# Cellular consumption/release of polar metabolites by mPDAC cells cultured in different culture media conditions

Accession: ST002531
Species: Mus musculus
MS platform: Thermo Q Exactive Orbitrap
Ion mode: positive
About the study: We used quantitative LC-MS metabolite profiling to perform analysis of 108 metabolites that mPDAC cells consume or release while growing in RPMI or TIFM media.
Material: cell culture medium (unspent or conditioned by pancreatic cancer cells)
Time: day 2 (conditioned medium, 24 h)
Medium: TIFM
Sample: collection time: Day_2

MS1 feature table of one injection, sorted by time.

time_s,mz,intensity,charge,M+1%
225,154.045,8.2e4,-,-
225,392.289,7.0e4,-,-
225,171.121,4.2e4,-,-
226,205.065,2.4e5,-,-
226,188.129,2.3e5,-,-
226,270.156,2.2e5,-,-
226,342.172,5.6e4,-,-
227,146.102,1.7e5,-,-
227,142.123,5.8e4,-,-
229,148.043,5.9e5,1,5
229,151.053,8.5e4,-,-
229,366.374,4.6e4,-,-
229,147.095,4.3e4,-,-
230,253.129,1.0e5,-,-
230,258.244,3.9e4,-,-
231,200.092,1.2e5,-,-
231,147.077,8.1e4,-,-
232,282.192,2.0e5,1,14
232,252.110,1.5e5,-,-
233,226.076,4.2e4,-,-
235,207.107,1.3e5,-,-
236,133.107,9.9e4,-,-
236,217.065,4.1e4,-,-
237,187.112,9.6e4,-,-
237,190.072,8.0e4,-,-
237,224.134,3.8e4,-,-
238,180.124,1.3e5,-,-
238,159.086,7.9e4,-,-
238,380.088,5.0e4,-,-
240,244.168,1.2e5,-,-
240,300.121,4.8e4,-,-
241,224.092,5.4e4,-,-
241,185.071,4.6e4,-,-
242,147.087,6.8e4,-,-
242,325.228,4.2e4,-,-
243,245.068,9.6e4,-,-
243,215.049,8.7e4,-,-
243,134.060,5.8e4,-,-
243,186.077,4.1e4,-,-
244,247.075,1.1e5,-,-
244,233.093,7.2e4,-,-
246,152.071,3.3e5,1,9
246,290.117,2.4e5,-,-
246,194.104,8.0e4,-,-
246,164.102,4.1e4,-,-
247,274.056,3.9e4,-,-
248,137.046,1.4e5,-,-
249,74.097,8.7e5,-,-
249,139.051,5.7e5,1,6
249,119.072,1.4e5,-,-
249,221.142,6.4e4,-,-
249,195.077,5.5e4,-,-
249,258.147,4.9e4,-,-
250,128.082,8.9e4,-,-
250,121.040,8.3e4,-,-
250,192.135,6.6e4,-,-
250,236.059,5.9e4,-,-
250,269.139,4.2e4,-,-
252,126.067,4.3e4,-,-
253,205.091,7.7e4,-,-
254,165.105,1.9e5,-,-
254,240.137,3.8e4,-,-
255,298.129,3.6e5,1,17
255,156.077,1.5e5,-,-
255,168.066,9.0e4,-,-
255,280.119,6.9e4,-,-
255,129.139,4.4e4,-,-
257,176.093,1.0e5,-,-
257,163.090,7.8e4,-,-
257,217.098,5.0e4,-,-
258,240.192,7.9e4,-,-
258,104.067,7.8e4,-,-
258,264.160,4.7e4,-,-
258,187.108,4.6e4,-,-
259,124.040,1.0e5,-,-
259,212.085,9.5e4,-,-
259,195.116,9.1e4,-,-
259,245.125,8.1e4,-,-
259,312.131,6.0e4,-,-
259,108.069,5.8e4,-,-
259,198.026,5.7e4,-,-
259,191.104,4.6e4,-,-
259,74.060,4.2e4,-,-
259,171.105,4.0e4,-,-
260,136.043,1.1e5,-,-
260,353.267,1.0e5,-,-
260,381.298,9.1e4,-,-
260,160.043,9.0e4,-,-
260,214.100,8.4e4,-,-
260,250.052,8.2e4,-,-
260,147.081,7.0e4,-,-
260,250.179,4.9e4,-,-
260,316.189,4.4e4,-,-
261,261.122,6.9e5,-,-
261,226.129,5.7e5,1,12
261,113.035,3.2e5,-,-
261,219.080,2.8e5,-,-
261,156.999,1.3e5,-,-
261,216.160,7.9e4,-,-
261,178.054,7.2e4,-,-
261,154.062,6.7e4,-,-
261,164.092,6.3e4,-,-
261,200.092,5.1e4,-,-
261,413.267,4.0e4,-,-
261,215.095,4.0e4,-,-
261,193.095,3.9e4,-,-
263,209.103,5.2e5,1,11
263,275.104,1.2e5,-,-
263,216.067,1.2e5,-,-
263,342.203,9.7e4,-,-
263,315.159,9.5e4,-,-
263,405.201,8.1e4,-,-
263,212.106,7.8e4,-,-
263,135.017,5.4e4,-,-
263,335.159,4.9e4,-,-
263,360.324,4.8e4,-,-
263,154.087,4.3e4,-,-
264,302.148,1.6e5,-,-
264,195.089,1.0e5,-,-
264,231.085,8.5e4,-,-
264,196.081,5.4e4,-,-
265,319.052,1.0e5,-,-
265,212.086,7.6e4,-,-
265,247.125,6.6e4,-,-
265,120.066,5.5e4,-,-
265,226.149,5.4e4,-,-
265,512.505,4.6e4,-,-
265,276.145,4.0e4,-,-
265,248.051,3.9e4,-,-
266,207.025,2.1e5,-,-
266,156.088,1.9e5,-,-
266,237.137,1.0e5,-,-
266,77.070,1.0e5,-,-
266,396.868,4.3e4,-,-
266,197.151,4.1e4,-,-
266,277.096,4.1e4,-,-
267,219.135,2.0e5,-,-
267,130.066,1.1e5,-,-
267,494.212,9.6e4,-,-
267,189.124,8.9e4,-,-
267,159.502,5.7e4,-,-
267,137.083,4.2e4,-,-
269,328.131,1.6e5,-,-
269,145.098,1.2e5,-,-
269,205.074,9.9e4,-,-
269,86.097,6.5e4,-,-
269,283.145,5.6e4,-,-
269,232.130,5.3e4,-,-
269,419.317,5.1e4,-,-
270,206.082,2.5e5,1,13
270,145.067,5.9e4,-,-
270,465.075,5.7e4,-,-
270,638.003,4.2e4,-,-
271,278.138,5.5e5,-,-
271,268.105,1.5e5,-,-
271,323.176,1.0e5,-,-
271,281.124,8.6e4,-,-
271,279.160,6.6e4,-,-
271,277.135,5.1e4,-,-
271,243.135,4.1e4,-,-
272,181.109,7.9e5,-,-
272,281.202,1.1e5,-,-
272,70.780,8.2e4,-,-
272,145.061,5.8e4,-,-
274,282.127,6.6e5,-,-
274,387.097,2.7e5,-,-
274,163.098,9.1e4,-,-
274,281.117,7.3e4,-,-
274,188.092,4.8e4,-,-
274,102.092,4.1e4,-,-
275,283.111,1.3e5,-,-
275,177.124,9.9e4,-,-
275,378.072,7.3e4,-,-
275,174.113,7.2e4,-,-
275,386.102,6.8e4,-,-
275,386.328,5.0e4,-,-
275,172.110,4.0e4,-,-
276,191.165,5.2e4,-,-
276,198.135,4.6e4,-,-
277,264.145,4.3e5,1,14
277,172.097,1.0e5,-,-
277,156.102,3.9e4,-,-
278,246.134,1.1e5,-,-
278,402.127,8.0e4,-,-
278,268.151,5.3e4,-,-
278,257.114,4.8e4,-,-
278,173.092,4.6e4,-,-
278,167.093,4.4e4,-,-
280,183.116,7.2e4,-,-
282,178.108,1.8e5,-,-
282,240.171,7.5e4,-,-
282,229.098,5.9e4,-,-
283,166.090,3.6e5,-,-
283,282.166,1.5e5,-,-
283,148.118,1.1e5,-,-
283,177.117,5.1e4,-,-
283,185.105,4.8e4,-,-
283,168.947,4.7e4,-,-
283,423.989,3.9e4,-,-
284,258.109,2.6e5,1,11
